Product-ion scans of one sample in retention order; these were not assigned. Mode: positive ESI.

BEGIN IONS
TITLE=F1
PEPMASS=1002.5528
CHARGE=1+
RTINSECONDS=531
89.060 57
103.076 999
104.079 45
147.047 50
147.101 223
237.079 44
299.061 110
END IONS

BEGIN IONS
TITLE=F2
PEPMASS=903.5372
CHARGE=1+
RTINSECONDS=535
89.060 77
91.058 28
95.016 37
103.076 522
104.079 27
133.086 35
147.047 51
147.102 118
348.181 67
551.355 75
552.359 28
725.397 85
726.401 31
903.533 999
END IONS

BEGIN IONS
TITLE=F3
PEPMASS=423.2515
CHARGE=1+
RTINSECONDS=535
103.076 234
116.973 301
158.995 257
173.011 534
174.990 716
177.008 453
187.029 280
189.006 922
203.021 338
341.198 345
359.209 999
360.212 266
361.204 306
377.219 750
END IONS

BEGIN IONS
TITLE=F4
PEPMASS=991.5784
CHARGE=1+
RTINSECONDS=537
87.045 45
89.060 129
91.058 43
95.016 78
103.076 999
104.079 50
133.086 75
147.047 72
147.101 214
155.070 41
225.044 40
639.407 62
813.451 65
991.586 721
END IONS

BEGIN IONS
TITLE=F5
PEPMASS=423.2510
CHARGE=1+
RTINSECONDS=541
103.076 281
116.972 275
158.995 260
173.011 544
174.990 758
177.008 503
187.029 267
189.006 986
203.021 335
341.199 297
359.209 999
360.212 254
361.204 319
377.220 667
END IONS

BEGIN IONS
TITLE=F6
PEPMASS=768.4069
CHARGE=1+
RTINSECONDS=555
89.060 50
103.076 999
104.079 47
147.047 90
147.101 259
149.045 40
167.055 125
207.087 40
225.043 53
237.079 63
299.061 133
311.098 45
END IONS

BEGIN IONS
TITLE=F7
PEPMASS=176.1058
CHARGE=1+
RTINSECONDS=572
82.053 356
93.045 83
94.053 188
95.061 232
108.069 102
120.056 78
122.071 67
134.071 559
135.079 999
136.074 65
136.086 129
153.090 70
161.082 90
176.106 629
END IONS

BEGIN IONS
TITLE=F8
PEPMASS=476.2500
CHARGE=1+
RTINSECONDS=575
111.046 102
129.056 42
155.070 999
156.076 106
173.084 172
200.237 842
201.244 190
217.107 219
389.188 164
433.206 956
434.210 244
END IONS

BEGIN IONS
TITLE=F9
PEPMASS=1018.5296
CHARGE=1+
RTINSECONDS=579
87.045 49
89.060 123
91.058 67
95.016 52
103.076 999
104.079 46
117.091 46
133.086 57
147.047 84
147.102 241
167.058 71
225.043 43
239.095 146
299.061 101
END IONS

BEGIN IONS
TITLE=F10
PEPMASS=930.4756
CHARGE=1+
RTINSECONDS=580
87.045 43
89.060 87
91.058 53
95.016 46
103.076 999
104.079 51
133.086 46
147.047 97
147.102 238
167.055 68
191.073 41
225.043 42
239.095 161
299.062 105
END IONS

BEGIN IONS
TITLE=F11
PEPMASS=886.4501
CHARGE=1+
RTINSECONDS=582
89.060 72
91.058 56
95.016 44
103.076 999
104.080 53
147.047 98
147.101 227
167.055 69
191.073 41
225.043 43
237.083 45
239.095 138
299.061 99
END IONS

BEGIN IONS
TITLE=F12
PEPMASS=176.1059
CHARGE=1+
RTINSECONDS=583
82.053 382
93.045 110
94.053 197
95.061 254
108.069 117
120.056 80
122.072 65
134.071 598
135.079 999
136.074 59
136.086 113
153.090 67
161.082 105
176.106 645
END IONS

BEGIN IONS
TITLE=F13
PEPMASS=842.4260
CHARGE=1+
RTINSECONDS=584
87.045 41
89.060 70
91.058 53
95.016 45
103.076 999
104.079 51
147.047 79
147.102 248
167.055 53
191.073 41
225.043 46
237.079 47
239.095 121
299.062 89
END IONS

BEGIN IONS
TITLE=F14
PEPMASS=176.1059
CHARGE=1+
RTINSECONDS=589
82.053 338
83.061 41
93.045 78
94.053 176
95.061 204
108.069 99
120.056 62
134.071 546
135.079 999
136.086 89
153.090 65
161.082 86
176.106 619
END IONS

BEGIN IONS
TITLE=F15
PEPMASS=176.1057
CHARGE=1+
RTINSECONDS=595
82.053 391
93.045 90
94.053 148
95.061 231
108.068 100
120.056 75
122.072 60
134.071 527
135.079 999
136.074 49
136.086 121
153.089 77
161.082 96
176.106 728
END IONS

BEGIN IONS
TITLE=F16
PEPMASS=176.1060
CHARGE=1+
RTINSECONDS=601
82.053 334
93.045 92
94.053 167
95.061 234
108.069 87
120.056 71
122.071 65
134.071 557
135.079 999
136.074 62
136.086 127
153.090 75
161.082 100
176.106 617
END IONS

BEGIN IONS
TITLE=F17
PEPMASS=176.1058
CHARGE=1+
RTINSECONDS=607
82.053 386
83.061 50
93.045 90
94.053 202
95.061 237
108.069 109
120.056 73
122.071 50
134.071 587
135.079 999
136.086 106
153.090 71
161.082 106
176.106 645
END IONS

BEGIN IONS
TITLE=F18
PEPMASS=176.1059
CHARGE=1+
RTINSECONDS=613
82.053 386
93.045 87
94.053 165
95.061 236
108.068 104
120.056 70
122.071 57
134.071 526
135.079 999
136.074 64
136.086 128
153.090 77
161.082 97
176.106 671
END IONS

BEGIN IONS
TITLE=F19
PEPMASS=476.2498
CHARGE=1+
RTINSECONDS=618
111.045 46
155.070 918
156.075 48
173.081 237
200.237 999
201.241 144
217.110 163
389.188 103
433.206 693
434.211 168
END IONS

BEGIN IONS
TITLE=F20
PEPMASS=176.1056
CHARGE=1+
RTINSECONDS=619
82.053 366
83.061 43
93.045 90
94.053 217
95.061 243
108.068 119
120.056 80
134.071 623
135.079 999
136.086 95
153.090 61
161.082 95
176.106 604
END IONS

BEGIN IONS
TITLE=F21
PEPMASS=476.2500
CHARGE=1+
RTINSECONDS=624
83.050 46
111.045 96
155.070 999
173.081 235
200.237 918
201.244 205
217.111 127
261.136 43
389.189 128
433.206 666
434.210 221
END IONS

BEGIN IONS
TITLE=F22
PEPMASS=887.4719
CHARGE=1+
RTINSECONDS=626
89.060 111
91.058 43
95.016 70
103.076 999
104.079 67
133.086 58
147.047 62
147.101 181
225.043 49
299.062 41
END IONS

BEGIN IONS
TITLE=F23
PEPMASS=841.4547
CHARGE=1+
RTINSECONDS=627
87.045 42
89.060 122
91.058 60
95.016 88
103.076 999
104.080 52
133.086 73
147.047 94
147.101 194
225.043 54
299.061 57
END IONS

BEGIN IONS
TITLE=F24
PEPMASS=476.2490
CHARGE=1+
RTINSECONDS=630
111.046 84
155.070 915
156.076 78
173.081 215
200.237 999
201.244 237
217.110 182
389.188 111
433.206 786
434.212 201
END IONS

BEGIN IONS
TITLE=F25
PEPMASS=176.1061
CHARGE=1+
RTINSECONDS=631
82.053 365
93.045 82
94.053 175
95.061 223
108.068 100
120.056 68
122.071 56
134.071 543
135.079 999
136.074 53
136.086 126
153.090 75
161.082 94
176.106 687
END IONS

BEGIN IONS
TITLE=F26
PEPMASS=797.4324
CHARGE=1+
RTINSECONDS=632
87.045 41
89.060 123
91.058 60
95.016 84
103.076 999
104.079 52
133.086 81
147.047 87
147.101 191
225.043 71
299.061 67
END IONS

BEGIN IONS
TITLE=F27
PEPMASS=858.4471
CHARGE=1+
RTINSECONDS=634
87.045 49
89.060 123
91.058 47
95.016 63
103.076 999
104.079 57
133.086 54
147.047 58
147.102 169
225.042 47
299.061 50
END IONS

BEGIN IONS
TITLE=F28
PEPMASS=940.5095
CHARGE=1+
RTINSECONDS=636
87.045 40
89.060 132
91.058 47
95.017 79
103.076 999
104.079 66
133.086 65
147.049 78
147.101 214
225.043 50
299.063 48
309.278 64
END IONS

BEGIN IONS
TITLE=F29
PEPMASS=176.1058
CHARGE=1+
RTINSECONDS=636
82.053 370
93.045 91
94.053 188
95.061 245
108.068 112
120.056 71
122.071 46
134.071 564
135.079 999
136.074 44
136.086 102
153.090 68
161.082 96
176.106 628
END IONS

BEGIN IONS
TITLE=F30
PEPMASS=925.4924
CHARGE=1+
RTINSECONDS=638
87.044 47
89.060 122
91.058 63
95.016 83
103.076 999
104.079 63
133.086 45
147.047 80
147.102 199
167.055 47
225.043 62
299.061 60
END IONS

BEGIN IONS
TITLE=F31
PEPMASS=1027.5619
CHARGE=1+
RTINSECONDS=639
89.060 109
91.059 41
95.016 68
103.076 999
104.079 62
133.086 54
147.047 71
147.101 218
225.046 61
299.068 42
END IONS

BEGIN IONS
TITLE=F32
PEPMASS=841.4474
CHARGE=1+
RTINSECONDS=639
89.060 124
91.058 41
95.016 70
103.076 999
104.080 47
133.088 80
147.047 69
147.101 190
225.046 51
299.067 42
END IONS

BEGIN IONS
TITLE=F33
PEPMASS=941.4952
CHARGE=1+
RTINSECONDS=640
87.045 49
89.060 144
95.017 73
103.076 999
104.080 59
133.086 82
147.048 70
147.103 189
309.279 180
END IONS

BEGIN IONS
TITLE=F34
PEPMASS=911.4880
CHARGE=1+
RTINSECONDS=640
89.060 116
91.058 43
95.016 82
103.076 999
104.079 55
133.086 60
147.047 83
147.102 192
225.043 45
299.062 43
END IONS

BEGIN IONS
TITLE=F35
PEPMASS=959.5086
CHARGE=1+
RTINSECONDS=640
87.045 42
89.060 146
91.058 58
95.016 94
103.076 999
104.079 52
133.086 74
147.047 75
147.101 189
225.046 52
299.061 52
END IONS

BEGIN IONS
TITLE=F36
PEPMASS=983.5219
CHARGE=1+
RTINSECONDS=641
89.060 101
91.058 52
95.016 59
103.076 999
104.080 59
133.086 57
147.047 84
147.102 173
225.043 49
299.062 56
END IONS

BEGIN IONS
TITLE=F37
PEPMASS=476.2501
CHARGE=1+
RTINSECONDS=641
111.046 102
155.070 911
156.075 42
173.081 187
200.237 999
201.241 210
217.107 169
389.189 104
433.207 622
434.211 170
END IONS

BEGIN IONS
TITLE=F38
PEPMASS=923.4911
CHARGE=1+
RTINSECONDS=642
89.060 114
91.058 60
95.016 62
103.076 999
104.079 51
133.088 54
147.047 71
147.101 216
225.043 67
299.061 63
END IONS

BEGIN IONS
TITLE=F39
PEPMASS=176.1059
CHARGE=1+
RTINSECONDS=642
82.053 367
93.045 81
94.053 167
95.061 231
108.069 97
120.056 67
122.071 53
134.071 552
135.079 999
136.074 50
136.086 112
153.090 70
161.082 90
176.106 639
END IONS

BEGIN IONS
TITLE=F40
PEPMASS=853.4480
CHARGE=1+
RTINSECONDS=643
87.045 44
89.060 143
91.059 48
95.017 61
103.076 999
104.080 64
133.088 73
147.047 64
147.102 179
299.066 42
309.278 65
END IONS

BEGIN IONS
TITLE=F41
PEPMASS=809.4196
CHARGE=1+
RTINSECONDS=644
87.045 48
89.060 123
95.016 73
103.076 999
104.080 50
133.088 55
147.049 57
147.102 191
225.046 55
END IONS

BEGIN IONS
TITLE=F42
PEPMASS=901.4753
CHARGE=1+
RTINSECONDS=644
89.060 110
91.059 50
95.016 91
103.076 999
104.080 59
133.088 63
147.049 55
147.101 189
225.046 72
299.067 46
END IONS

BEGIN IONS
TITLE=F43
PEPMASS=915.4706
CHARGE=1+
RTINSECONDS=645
89.060 106
91.059 57
95.016 83
103.076 999
104.079 62
133.087 55
147.049 58
147.102 187
299.066 45
END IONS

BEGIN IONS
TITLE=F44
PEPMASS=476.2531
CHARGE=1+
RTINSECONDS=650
90.977 408
111.045 45
155.070 636
156.076 55
173.082 108
184.891 52
200.240 999
201.241 281
217.110 102
389.187 94
433.206 709
434.218 150
END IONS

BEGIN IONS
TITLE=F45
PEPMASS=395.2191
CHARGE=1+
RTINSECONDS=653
116.972 525
158.997 321
173.013 567
174.992 878
177.008 611
189.006 999
203.022 338
331.177 991
332.180 277
333.174 283
349.188 915
350.197 308
351.184 341
367.199 324
END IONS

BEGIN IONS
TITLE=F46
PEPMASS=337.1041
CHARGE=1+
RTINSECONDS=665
84.961 59
87.045 49
217.108 44
247.872 45
269.859 59
272.870 60
290.881 57
292.878 58
303.866 65
308.901 48
310.850 55
314.859 147
315.891 188
337.104 999
END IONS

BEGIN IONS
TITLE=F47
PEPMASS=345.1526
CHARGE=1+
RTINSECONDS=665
84.961 124
113.965 35
155.070 178
159.971 27
173.083 132
208.886 36
226.895 44
253.882 72
291.852 29
308.812 25
308.856 34
318.839 30
336.851 34
345.152 999
END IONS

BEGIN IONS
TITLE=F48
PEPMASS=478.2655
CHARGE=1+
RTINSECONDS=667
111.046 99
155.070 786
173.082 116
217.109 115
266.914 62
269.132 58
336.807 110
373.766 68
389.186 136
433.207 999
448.894 63
451.745 274
452.256 73
END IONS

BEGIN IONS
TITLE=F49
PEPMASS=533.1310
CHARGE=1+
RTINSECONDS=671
155.072 187
179.000 453
245.014 137
245.051 129
267.052 393
271.026 610
272.032 54
289.037 549
315.052 239
333.068 65
377.089 893
378.093 208
505.144 122
533.131 999
END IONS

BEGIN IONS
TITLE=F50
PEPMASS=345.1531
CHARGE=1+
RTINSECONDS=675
113.965 58
114.093 39
155.072 195
159.971 48
173.082 61
226.896 67
236.879 45
253.883 86
264.876 46
282.887 42
308.813 119
326.822 35
336.808 106
345.152 999
END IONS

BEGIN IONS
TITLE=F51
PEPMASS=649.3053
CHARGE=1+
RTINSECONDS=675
83.050 52
111.046 145
155.070 999
156.076 67
173.083 160
217.110 231
377.094 46
END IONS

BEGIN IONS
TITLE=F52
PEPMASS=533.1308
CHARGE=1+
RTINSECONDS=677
155.072 106
160.991 66
179.003 465
245.052 188
267.058 316
271.031 577
272.033 53
289.042 652
315.052 277
333.067 62
377.089 978
378.098 76
505.137 50
533.130 999
END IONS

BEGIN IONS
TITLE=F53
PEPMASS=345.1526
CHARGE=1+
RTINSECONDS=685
131.977 25
155.070 205
173.083 99
217.013 31
217.110 32
226.896 26
253.884 36
308.854 25
322.864 78
336.809 31
345.152 999
END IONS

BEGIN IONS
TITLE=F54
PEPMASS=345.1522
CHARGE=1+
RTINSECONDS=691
84.960 26
155.072 105
173.083 43
253.882 26
294.872 46
307.171 24
309.111 22
309.861 22
322.832 31
322.867 119
345.152 999
END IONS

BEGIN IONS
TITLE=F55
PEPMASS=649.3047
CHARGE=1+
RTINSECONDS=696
111.045 104
155.070 999
156.074 65
164.968 57
170.958 42
173.083 172
210.143 47
217.108 330
273.259 50
457.459 52
465.901 52
597.141 54
END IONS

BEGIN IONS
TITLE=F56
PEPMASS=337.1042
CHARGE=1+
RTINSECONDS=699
251.850 85
253.884 51
260.042 39
260.844 49
269.860 68
285.856 58
303.868 193
312.346 48
313.851 75
314.857 79
315.889 59
331.861 96
337.104 999
END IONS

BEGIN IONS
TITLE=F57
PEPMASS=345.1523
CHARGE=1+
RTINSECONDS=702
84.961 24
129.055 25
155.072 142
170.820 22
173.083 106
198.217 23
294.871 48
322.869 104
334.908 26
345.152 999
END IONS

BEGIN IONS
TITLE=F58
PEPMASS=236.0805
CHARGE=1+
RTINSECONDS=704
155.070 124
163.028 67
169.933 211
183.912 191
185.928 55
201.923 232
203.938 220
213.923 999
214.086 59
214.923 67
219.933 117
231.933 173
236.080 137
END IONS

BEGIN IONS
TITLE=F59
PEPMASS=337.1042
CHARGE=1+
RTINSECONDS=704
87.872 38
251.851 183
278.863 46
303.865 123
313.852 92
315.889 92
331.864 187
337.104 999
END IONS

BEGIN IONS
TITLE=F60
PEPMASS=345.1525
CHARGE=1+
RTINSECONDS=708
78.917 18
111.046 20
155.061 26
155.070 138
173.082 55
294.871 26
322.867 87
345.152 999
END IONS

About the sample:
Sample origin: Homo sapiens
Mass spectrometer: Q Exactive
Preparation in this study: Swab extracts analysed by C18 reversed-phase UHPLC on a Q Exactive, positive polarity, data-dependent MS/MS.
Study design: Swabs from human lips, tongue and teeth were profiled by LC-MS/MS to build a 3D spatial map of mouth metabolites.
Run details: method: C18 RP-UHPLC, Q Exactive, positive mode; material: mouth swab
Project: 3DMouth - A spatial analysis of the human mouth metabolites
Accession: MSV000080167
